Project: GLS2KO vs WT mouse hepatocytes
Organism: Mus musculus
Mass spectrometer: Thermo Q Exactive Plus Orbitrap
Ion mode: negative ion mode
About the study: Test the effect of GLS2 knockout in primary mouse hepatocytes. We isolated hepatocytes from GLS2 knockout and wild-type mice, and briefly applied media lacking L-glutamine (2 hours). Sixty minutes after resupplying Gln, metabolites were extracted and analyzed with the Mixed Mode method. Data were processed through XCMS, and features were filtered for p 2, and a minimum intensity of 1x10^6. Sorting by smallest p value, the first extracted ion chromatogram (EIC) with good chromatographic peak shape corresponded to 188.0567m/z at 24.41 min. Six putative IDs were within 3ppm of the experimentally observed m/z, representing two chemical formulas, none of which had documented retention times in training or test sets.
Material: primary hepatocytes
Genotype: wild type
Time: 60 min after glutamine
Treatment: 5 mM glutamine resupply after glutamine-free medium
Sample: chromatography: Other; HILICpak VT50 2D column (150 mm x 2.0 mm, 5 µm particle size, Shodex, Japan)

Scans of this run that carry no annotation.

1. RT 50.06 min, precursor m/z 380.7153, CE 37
• 126.905, 100
• 380.716, 15

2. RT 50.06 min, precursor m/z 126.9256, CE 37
• 126.905, 100

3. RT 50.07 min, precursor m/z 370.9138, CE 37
• 126.905, 100

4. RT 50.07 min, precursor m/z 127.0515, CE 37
• 126.905, 100
• 127.049, 1

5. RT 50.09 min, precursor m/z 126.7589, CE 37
• 126.905, 100

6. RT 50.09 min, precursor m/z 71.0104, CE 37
• 50.726, 73
• 51.587, 84
• 52.713, 82
• 53.547, 74
• 53.676, 92
• 54.443, 93
• 56.248, 80
• 56.416, 73
• 56.963, 80
• 59.864, 80
• 59.902, 78
• 59.977, 75
• 61.023, 87
• 61.423, 87
• 63.061, 93
• 63.074, 85
• 63.144, 79
• 63.463, 77
• 65.988, 74
• 66.113, 100
• 67.489, 88

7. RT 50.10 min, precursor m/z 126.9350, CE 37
• 126.905, 100
• 127.050, 1

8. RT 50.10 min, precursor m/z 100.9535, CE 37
• 84.951, 100

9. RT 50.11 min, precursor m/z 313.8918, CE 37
• 98.949, 15
• 126.905, 100
• 254.819, 3

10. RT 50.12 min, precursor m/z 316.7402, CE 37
• 89.077, 4
• 126.906, 23
• 213.200, 4
• 316.741, 100

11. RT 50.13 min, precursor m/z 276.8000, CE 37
• 71.018, 4
• 126.905, 100
• 276.800, 81

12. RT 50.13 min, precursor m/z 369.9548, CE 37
• 71.196, 3
• 71.200, 3
• 126.906, 100

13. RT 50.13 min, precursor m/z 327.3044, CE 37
• 61.903, 5
• 100.016, 5
• 126.905, 100
• 154.182, 5

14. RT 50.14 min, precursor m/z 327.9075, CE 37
• 126.905, 100

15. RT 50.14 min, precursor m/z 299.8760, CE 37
• 98.949, 26
• 126.905, 100
• 254.818, 5

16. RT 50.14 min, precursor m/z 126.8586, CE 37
• 126.905, 100

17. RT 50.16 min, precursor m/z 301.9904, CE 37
• 100.946, 13
• 102.056, 4
• 126.905, 100

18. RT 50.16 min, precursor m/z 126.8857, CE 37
• 126.905, 100

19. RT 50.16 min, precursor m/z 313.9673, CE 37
• 98.949, 15
• 126.905, 100

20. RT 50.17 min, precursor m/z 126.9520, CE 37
• 126.905, 100

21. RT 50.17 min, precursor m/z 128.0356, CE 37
• 50.625, 15
• 69.016, 14
• 124.937, 13
• 128.036, 100

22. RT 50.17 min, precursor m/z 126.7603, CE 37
• 126.905, 100
• 127.049, 1

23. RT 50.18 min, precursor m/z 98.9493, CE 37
• 82.954, 4
• 98.949, 100

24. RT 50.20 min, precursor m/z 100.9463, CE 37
• 71.126, 1
• 84.951, 4
• 100.946, 100

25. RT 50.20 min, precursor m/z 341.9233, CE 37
• 126.905, 100

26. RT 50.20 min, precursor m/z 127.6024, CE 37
• 54.036, 92
• 58.023, 99
• 125.128, 100

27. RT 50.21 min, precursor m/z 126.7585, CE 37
• 126.905, 100

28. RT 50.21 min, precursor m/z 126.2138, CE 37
• 69.644, 19
• 71.328, 66
• 72.814, 19
• 126.216, 100

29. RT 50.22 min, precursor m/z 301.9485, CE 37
• 100.946, 10
• 102.056, 4
• 126.905, 100

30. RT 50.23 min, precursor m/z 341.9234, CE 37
• 126.905, 100
